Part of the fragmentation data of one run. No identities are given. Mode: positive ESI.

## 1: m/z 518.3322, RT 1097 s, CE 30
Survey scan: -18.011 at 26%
big peaks, 30-100%: 57.070	59.060	83.086	88.112. mid-size peaks, 5-30%: 102.128	380.890.

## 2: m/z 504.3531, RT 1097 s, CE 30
big peaks, 30-100%: 88.112	102.128. mid-size peaks, 5-30%: 59.061	86.588	121.396	140.776.

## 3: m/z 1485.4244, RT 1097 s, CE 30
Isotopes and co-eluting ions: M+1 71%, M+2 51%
big peaks, 30-100%: 184.074	378.330	379.999	380.214	670.624.

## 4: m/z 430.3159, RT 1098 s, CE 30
big peaks, 30-100%: 88.112. mid-size peaks, 5-30%: 64.526	96.234	118.703	296.104.

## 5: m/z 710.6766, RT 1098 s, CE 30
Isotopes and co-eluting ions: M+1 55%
big peaks, 30-100%: 88.112. mid-size peaks, 5-30%: 89.116	97.038	100.862	250.253	398.346.

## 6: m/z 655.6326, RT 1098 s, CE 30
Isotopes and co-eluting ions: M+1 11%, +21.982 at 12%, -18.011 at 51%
big peaks, 30-100%: 250.253	251.258	637.632. mid-size peaks, 5-30%: 238.253	239.257	240.262	252.261	253.263	268.263	269.267	286.274	287.278	304.286	305.288	369.392	619.619. small peaks, 0-5%: 97.101	636.622.

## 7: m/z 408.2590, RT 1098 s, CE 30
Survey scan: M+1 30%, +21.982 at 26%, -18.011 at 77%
big peaks, 30-100%: 89.059	94.099	97.065	105.106	185.229	397.068.

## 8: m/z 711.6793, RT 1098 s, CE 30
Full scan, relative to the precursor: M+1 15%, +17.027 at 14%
big peaks, 30-100%: 88.112	107.766	154.753	165.669	250.252	268.262	272.445.

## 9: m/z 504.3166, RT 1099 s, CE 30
big peaks, 30-100%: 59.060	88.112	102.128	363.816. mid-size peaks, 5-30%: 106.888.

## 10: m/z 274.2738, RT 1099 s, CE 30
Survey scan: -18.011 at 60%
big peaks, 30-100%: 274.274. mid-size peaks, 5-30%: 52.307	73.061	101.059	104.698	140.360.

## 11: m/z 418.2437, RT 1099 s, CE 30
big peaks, 30-100%: 88.112. mid-size peaks, 5-30%: 77.993	205.144	215.060.

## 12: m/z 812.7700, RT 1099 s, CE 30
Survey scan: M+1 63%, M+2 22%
big peaks, 30-100%: 88.112. mid-size peaks, 5-30%: 184.074. small peaks, 0-5%: 154.824.

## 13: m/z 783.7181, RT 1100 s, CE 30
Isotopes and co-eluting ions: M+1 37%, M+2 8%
big peaks, 30-100%: 131.843	167.791	184.074	345.181	473.344	723.115	746.706.

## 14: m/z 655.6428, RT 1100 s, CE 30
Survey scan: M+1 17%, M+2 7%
big peaks, 30-100%: 250.253	251.257	637.632. mid-size peaks, 5-30%: 238.253	239.256	252.261	268.263	269.268	286.274	287.277	304.286	305.289	368.387	369.392	619.623	625.135	636.630	638.640.

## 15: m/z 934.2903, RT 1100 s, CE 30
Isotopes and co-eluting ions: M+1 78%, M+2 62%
big peaks, 30-100%: 181.204	229.680	654.393	687.784.

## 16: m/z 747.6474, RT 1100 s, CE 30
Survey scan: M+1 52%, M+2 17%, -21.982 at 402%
big peaks, 30-100%: 747.647. small peaks, 0-5%: 83.072	405.696	687.629	707.587.

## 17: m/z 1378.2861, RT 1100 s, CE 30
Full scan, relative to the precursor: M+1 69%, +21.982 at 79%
big peaks, 30-100%: 194.155	200.895	219.871.

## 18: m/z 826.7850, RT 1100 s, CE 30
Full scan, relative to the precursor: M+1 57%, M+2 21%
big peaks, 30-100%: 102.127	250.252	251.257. mid-size peaks, 5-30%: 184.074	203.920	238.254	239.258	252.260	365.710	368.231	646.645	664.660.

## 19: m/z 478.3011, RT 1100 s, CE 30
big peaks, 30-100%: 88.112. small peaks, 0-5%: 59.061	102.128	113.059.

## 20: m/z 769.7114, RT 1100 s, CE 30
big peaks, 30-100%: 82.972	110.983	113.060	118.122	184.073	622.424.

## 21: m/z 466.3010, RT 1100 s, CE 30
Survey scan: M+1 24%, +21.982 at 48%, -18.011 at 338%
big peaks, 30-100%: 88.113	97.065	169.885	308.062.

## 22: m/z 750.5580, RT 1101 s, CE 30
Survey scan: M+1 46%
big peaks, 30-100%: 88.112. small peaks, 0-5%: 150.056	389.343	448.349.

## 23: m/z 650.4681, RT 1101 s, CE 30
big peaks, 30-100%: 650.467. mid-size peaks, 5-30%: 83.997	88.112	102.128	203.063	266.247	386.397	462.143.

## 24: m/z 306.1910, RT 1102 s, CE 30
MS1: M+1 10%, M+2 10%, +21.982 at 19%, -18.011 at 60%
big peaks, 30-100%: 64.056	74.950	87.675	96.825	103.315	169.413	175.298	214.305.

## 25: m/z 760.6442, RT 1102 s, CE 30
big peaks, 30-100%: 85.270	87.607	114.672	133.086	154.266	184.074	713.833.

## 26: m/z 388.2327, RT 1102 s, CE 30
big peaks, 30-100%: 88.112. mid-size peaks, 5-30%: 54.636	60.432	61.666	71.646	81.839	204.491	232.142	281.799.

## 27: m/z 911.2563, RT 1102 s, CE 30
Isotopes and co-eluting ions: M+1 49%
big peaks, 30-100%: 136.149	163.014	184.074	327.216	481.402.

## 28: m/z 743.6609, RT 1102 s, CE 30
big peaks, 30-100%: 113.059	118.842	173.081	184.073	661.051.

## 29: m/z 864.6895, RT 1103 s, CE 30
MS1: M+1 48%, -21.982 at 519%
big peaks, 30-100%: 864.688. mid-size peaks, 5-30%: 96.077. small peaks, 0-5%: 96.003	184.073	505.439	673.530.

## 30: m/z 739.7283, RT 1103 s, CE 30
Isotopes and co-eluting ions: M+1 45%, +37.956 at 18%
big peaks, 30-100%: 88.112	113.059	130.951	256.754	354.883	526.248	590.754.

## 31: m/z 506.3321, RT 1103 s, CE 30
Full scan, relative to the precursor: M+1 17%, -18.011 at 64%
big peaks, 30-100%: 88.112. mid-size peaks, 5-30%: 110.026	136.101	269.868	324.961.

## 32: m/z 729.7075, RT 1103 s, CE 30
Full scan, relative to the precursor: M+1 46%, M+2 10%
big peaks, 30-100%: 85.974	150.857	226.920	268.265	339.290.

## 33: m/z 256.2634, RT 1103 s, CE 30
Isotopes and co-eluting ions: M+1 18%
big peaks, 30-100%: 256.264. mid-size peaks, 5-30%: 116.730	194.010.

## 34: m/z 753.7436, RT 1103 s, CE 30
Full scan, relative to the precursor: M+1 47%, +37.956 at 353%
big peaks, 30-100%: 100.036	102.128	184.075	203.796	397.843	399.866	528.984	624.320.

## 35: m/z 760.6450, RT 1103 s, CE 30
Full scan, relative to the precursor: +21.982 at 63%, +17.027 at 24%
big peaks, 30-100%: 124.350	133.086	184.074	482.640	613.423.

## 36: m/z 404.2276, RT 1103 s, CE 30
big peaks, 30-100%: 88.112. mid-size peaks, 5-30%: 123.080	162.133	379.769.

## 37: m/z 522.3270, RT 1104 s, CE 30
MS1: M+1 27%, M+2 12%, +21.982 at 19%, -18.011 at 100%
big peaks, 30-100%: 59.060	88.112	141.166	163.973	205.891	489.086.

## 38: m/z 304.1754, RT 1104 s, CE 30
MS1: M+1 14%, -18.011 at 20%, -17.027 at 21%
big peaks, 30-100%: 53.020	59.964	62.973	85.064	125.930	243.030.

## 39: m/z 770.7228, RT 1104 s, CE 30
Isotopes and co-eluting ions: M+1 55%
big peaks, 30-100%: 83.954	113.060	184.073	189.234	231.037.

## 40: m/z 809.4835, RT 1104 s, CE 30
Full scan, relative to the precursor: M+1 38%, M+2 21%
big peaks, 30-100%: 809.480. mid-size peaks, 5-30%: 184.073	190.076	308.824	388.820	411.135	429.978	509.201.

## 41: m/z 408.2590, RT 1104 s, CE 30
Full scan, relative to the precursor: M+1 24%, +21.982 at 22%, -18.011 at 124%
big peaks, 30-100%: 88.112	89.060	99.044	176.035.

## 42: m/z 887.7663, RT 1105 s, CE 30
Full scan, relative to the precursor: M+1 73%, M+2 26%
big peaks, 30-100%: 103.108	184.073	250.253	644.632.

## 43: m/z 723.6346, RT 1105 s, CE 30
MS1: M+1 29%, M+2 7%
big peaks, 30-100%: 79.054	79.669.

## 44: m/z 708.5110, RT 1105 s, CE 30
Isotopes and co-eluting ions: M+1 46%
big peaks, 30-100%: 495.267	551.328	607.385	663.457. mid-size peaks, 5-30%: 87.870	160.871	439.202	496.268	601.595	664.466.

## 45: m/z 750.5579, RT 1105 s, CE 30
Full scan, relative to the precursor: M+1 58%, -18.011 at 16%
big peaks, 30-100%: 88.112. small peaks, 0-5%: 146.227	216.158	220.166.

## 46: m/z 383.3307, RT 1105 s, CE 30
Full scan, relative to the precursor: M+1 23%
big peaks, 30-100%: 383.330. mid-size peaks, 5-30%: 88.112	90.978	140.094.

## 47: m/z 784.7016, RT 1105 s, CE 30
big peaks, 30-100%: 125.811	141.549	184.074	217.824	386.667.

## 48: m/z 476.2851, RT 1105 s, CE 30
big peaks, 30-100%: 59.060	60.930	74.096	88.112	102.127	248.881	308.099.

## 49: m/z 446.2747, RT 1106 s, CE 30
big peaks, 30-100%: 88.112	102.128. mid-size peaks, 5-30%: 175.869	256.877.

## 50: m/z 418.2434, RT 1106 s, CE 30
big peaks, 30-100%: 59.061	62.935	74.096	88.112	102.127. mid-size peaks, 5-30%: 178.132	385.935.

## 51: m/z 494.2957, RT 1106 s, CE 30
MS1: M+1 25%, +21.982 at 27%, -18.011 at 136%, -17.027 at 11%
big peaks, 30-100%: 59.060	59.393	72.598	88.112	428.541.

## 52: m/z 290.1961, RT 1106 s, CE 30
big peaks, 30-100%: 64.306	65.401	89.144	93.695	104.745	146.736	169.086.

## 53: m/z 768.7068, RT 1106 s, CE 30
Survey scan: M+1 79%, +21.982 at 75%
big peaks, 30-100%: 168.066	175.909	184.072	590.566.

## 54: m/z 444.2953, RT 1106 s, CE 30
big peaks, 30-100%: 88.112	102.128. mid-size peaks, 5-30%: 50.719	105.215.

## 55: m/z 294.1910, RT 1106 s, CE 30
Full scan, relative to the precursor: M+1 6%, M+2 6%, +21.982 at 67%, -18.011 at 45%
big peaks, 30-100%: 54.249	121.080.

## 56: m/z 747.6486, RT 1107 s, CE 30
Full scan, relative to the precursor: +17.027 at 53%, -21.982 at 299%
big peaks, 30-100%: 747.650. mid-size peaks, 5-30%: 83.062	89.059	133.087	184.075.

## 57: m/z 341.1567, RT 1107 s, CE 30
big peaks, 30-100%: 68.715	122.766	273.812.

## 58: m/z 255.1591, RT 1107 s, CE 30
big peaks, 30-100%: 78.098	97.065	101.940	108.890	179.107.

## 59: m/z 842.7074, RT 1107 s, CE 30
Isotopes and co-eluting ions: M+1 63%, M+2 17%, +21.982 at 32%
big peaks, 30-100%: 184.074	250.252. mid-size peaks, 5-30%: 118.912	531.329.

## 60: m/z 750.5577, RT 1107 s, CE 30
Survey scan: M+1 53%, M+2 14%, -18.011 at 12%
big peaks, 30-100%: 88.112. small peaks, 0-5%: 205.833	220.796	238.213	245.821.

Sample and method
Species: Caenorhabditis elegans
Instrument: Thermo Orbitrap ID-X Tribrid
Method: positive mode lipidomics, C18
Material: whole worms (day 1 adults)
Genotype: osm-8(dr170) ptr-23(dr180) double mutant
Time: day 1 adult
Medium: NGM plates with OP50, 51 mM NaCl
This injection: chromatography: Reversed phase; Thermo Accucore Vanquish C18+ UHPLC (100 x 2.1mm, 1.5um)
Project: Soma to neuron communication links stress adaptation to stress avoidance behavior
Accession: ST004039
